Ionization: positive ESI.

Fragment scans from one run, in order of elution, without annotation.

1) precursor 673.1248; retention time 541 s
moz = np.array([673.1231,117.0895,671.4950,669.4833,108.0842,175.1266,150.0754,115.0743,563.3810,359.2487,409.7792,341.0483,389.2524,137.0527])
I = np.array([100,13,12,10,9,9,9,8,8,7,7,7,7,6])

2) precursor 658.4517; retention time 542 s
moz = np.array([658.4445,401.2316,403.2534,233.1685,402.2365,137.1035,117.0823,248.1670,655.3328,656.5299,215.1408,505.3416,277.2121,404.2617])
I = np.array([100,34,31,21,18,17,14,14,13,13,13,11,11,11])

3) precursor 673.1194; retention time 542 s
moz = np.array([673.1138,671.4839,331.2268,389.2229,411.2455,665.4508,483.3554,117.0936,173.0853,209.0810,234.1474,448.2983,377.2479,669.5169])
I = np.array([100,24,17,17,15,15,12,12,11,11,11,11,11,11])

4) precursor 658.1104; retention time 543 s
moz = np.array([658.1155,401.2268,403.2441,194.1158,405.2458,233.1781,137.0543,447.2846,145.1054,108.0836,157.1169,215.1416,563.3749,279.1936])
I = np.array([100,41,24,14,13,12,12,10,9,8,8,8,8,8])

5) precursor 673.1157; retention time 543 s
moz = np.array([673.1171,671.4807,195.1253,236.1339,670.5532,231.1479,669.4720,319.1899,151.1370,417.2547,671.3518,117.0934,282.2835,671.5861])
I = np.array([100,17,13,11,11,9,9,9,8,8,8,8,8,8])

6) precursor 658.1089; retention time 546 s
moz = np.array([658.1109,403.2470,655.5193,654.5477,654.5801,655.5593,656.4839,249.1913,117.0890,296.8653,656.3696,401.2268,239.1479,207.0996])
I = np.array([100,16,8,7,7,5,5,5,5,5,5,4,4,4])

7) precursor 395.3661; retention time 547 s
moz = np.array([395.3661,81.0698,159.1213,145.1028,95.0916,105.0685,184.0693,255.2170,385.3242,329.3403,130.1007,393.2003,393.3548,213.1640])
I = np.array([100,11,10,10,10,8,8,7,7,6,6,6,6,6])

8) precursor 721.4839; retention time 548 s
moz = np.array([721.4850,233.1777,115.0776,133.0832,718.5386,117.0891,175.1320,229.1554,381.2257,713.9108,99.0785,481.3660,364.0797,126.0658])
I = np.array([100,18,17,16,13,12,12,12,12,12,11,11,11,10])

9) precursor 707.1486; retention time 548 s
moz = np.array([707.1454,705.4917,186.1229,703.5202,184.0713,704.5048,117.0929,463.3002,489.3050,321.2135,600.5396,679.4799,703.4434,390.2795])
I = np.array([100,33,24,21,19,18,16,16,13,13,13,13,13,12])

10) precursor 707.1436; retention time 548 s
moz = np.array([707.1396,703.5010,703.4495,704.5135,117.0911,705.4393,705.4976,175.1296,704.5517,195.1484,277.1722,438.2937,137.1058,339.2678])
I = np.array([100,23,18,18,17,17,16,13,12,12,12,12,11,11])

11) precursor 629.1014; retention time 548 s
moz = np.array([186.1266,626.4908,81.0743,108.0842,117.0911,245.9731,627.4813,118.0947,389.2643,166.1335,195.8116,216.1571,215.1507,244.1551])
I = np.array([100,90,70,67,67,60,60,56,56,53,53,51,49,49])

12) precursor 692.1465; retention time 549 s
moz = np.array([137.1078,689.4707,273.1839,521.3324,108.0850,195.1467,117.0901,690.4668,622.4089,175.1295,312.2220,137.0864,690.5264,190.8950])
I = np.array([100,74,67,63,55,55,51,47,42,40,40,36,36,35])

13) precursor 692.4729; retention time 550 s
moz = np.array([692.4701,690.4790,117.0896,137.1130,331.2198,175.1345,233.1757,175.1126,662.4681,113.0609,227.1258,689.5683,373.9523,689.4081])
I = np.array([100,30,21,13,12,12,11,11,11,11,11,10,10,9])

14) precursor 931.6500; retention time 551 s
moz = np.array([931.6432,929.1672,929.6764,563.3891,928.6038,197.1421,875.6969,435.3412,802.9099,161.1192,690.5316,157.1033,175.1298,690.9539])
I = np.array([100,12,10,7,6,6,5,5,5,5,5,5,5,5])

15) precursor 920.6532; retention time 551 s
moz = np.array([789.9872,917.6326,679.4348,737.5014,677.9695,101.0958,273.1906,302.2212,917.1172,117.0916,319.9337,433.9424,186.1201,854.1892])
I = np.array([100,45,42,41,35,34,30,29,29,27,26,25,23,23])

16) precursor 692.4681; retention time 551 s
moz = np.array([692.4692,117.0896,689.4914,433.2779,447.2879,176.7942,265.1543,505.3591,417.2145,653.4315,103.0732,459.2537,206.1386,309.3233])
I = np.array([100,22,14,13,12,10,10,10,9,9,9,9,9,9])

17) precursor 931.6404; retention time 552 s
moz = np.array([931.6423,929.6698,320.2393,927.6606,498.2426,903.1115,534.3538,485.3354,393.2442,822.5290,929.1538,409.7873,880.2919,794.1219])
I = np.array([100,7,7,5,4,4,4,4,4,4,4,4,4,3])

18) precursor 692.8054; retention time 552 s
moz = np.array([692.7968,690.4796,690.8338,668.0031,690.5704,175.1293,244.0978,201.8671,398.8335,235.1551,305.0517,232.1285,277.1745,389.7577])
I = np.array([100,30,16,10,10,10,10,9,9,8,8,8,8,8])

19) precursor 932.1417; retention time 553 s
moz = np.array([932.1423,929.6509,930.6339,929.1572,621.4102,281.1304,930.1686,215.1413,389.2344,755.7887,284.1876,301.1372,345.1498,880.6788])
I = np.array([100,17,11,11,7,6,6,5,5,5,4,4,4,4])

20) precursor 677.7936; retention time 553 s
moz = np.array([677.7875,482.8241,675.4541,675.5161,674.5687,273.1922,675.2049,201.1278,175.1296,99.0814,619.4415,307.1467,137.1012,81.0318])
I = np.array([100,19,17,16,15,14,13,11,11,9,9,9,9,8])

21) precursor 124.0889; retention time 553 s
moz = np.array([124.0858,83.0592,84.0435,122.0719,115.9611])
I = np.array([100,1,1,1,1])

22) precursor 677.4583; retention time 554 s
moz = np.array([677.4576,277.1772,674.9826,675.4791,181.1378,103.0741,146.1221,389.2428,360.2586,391.2444,288.1901,447.2935,674.4988,311.8843])
I = np.array([100,13,12,12,11,11,10,10,10,10,9,9,9,9])

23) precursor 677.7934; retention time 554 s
moz = np.array([677.7936,391.2471,389.2516,137.1046,667.3474,675.5060,235.2719,609.0410,649.9940,115.0674,108.0852,568.8888,624.4066,658.0093])
I = np.array([100,11,9,9,8,8,7,7,6,6,6,6,6,6])

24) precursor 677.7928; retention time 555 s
moz = np.array([677.7905,675.4700,675.5143,217.1066,511.3455,157.1214,674.4233,675.4011,676.1100,113.0780,108.0846,447.2967,675.0114,117.0897])
I = np.array([100,12,10,9,6,6,6,5,5,5,5,4,4,4])

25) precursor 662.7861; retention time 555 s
moz = np.array([662.7791,117.0904,659.4910,403.2420,603.4142,137.1041,195.1488,497.3197,206.1399,269.8479,271.8370,293.2013,476.8214,505.3631])
I = np.array([100,53,30,27,27,25,24,22,20,19,19,19,19,19])

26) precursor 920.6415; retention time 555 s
moz = np.array([117.0921,99.0791,677.9974,789.9966,565.9617,796.5516,737.4924,299.9375,447.3009,917.6548,215.1528,795.5472,534.3857,115.0723])
I = np.array([100,63,62,62,57,49,47,44,43,40,38,37,32,30])

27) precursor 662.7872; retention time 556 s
moz = np.array([662.7808,175.1310,233.1776,659.4739,514.2982,108.0821,660.5091,356.9220,331.2309,99.0786,660.4617,659.7556,447.2919,594.4138])
I = np.array([100,24,20,18,16,14,14,13,12,11,11,11,10,10])

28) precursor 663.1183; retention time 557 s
moz = np.array([663.1142,175.1327,115.0749,661.4545,233.1728,179.1165,117.0920,659.4694,660.4847,660.9062,108.0844,267.1354,563.3839,248.1685])
I = np.array([100,17,16,14,13,12,11,10,10,10,8,8,8,7])

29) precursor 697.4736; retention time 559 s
moz = np.array([697.4820,695.0009,695.5492,108.0850,298.1817,137.0977,443.2439,117.0915,664.8403,695.4942,99.0775,695.4600,525.3351,694.4490])
I = np.array([100,25,24,16,15,14,13,13,12,12,12,12,11,11])

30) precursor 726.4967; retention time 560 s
moz = np.array([726.4868,724.4955,186.1207,722.5222,99.0793,614.1024,137.0552,467.2816,139.0501,689.9469,723.3970,622.4677,614.4564,505.3359])
I = np.array([100,21,14,14,13,12,11,11,11,9,9,9,9,8])
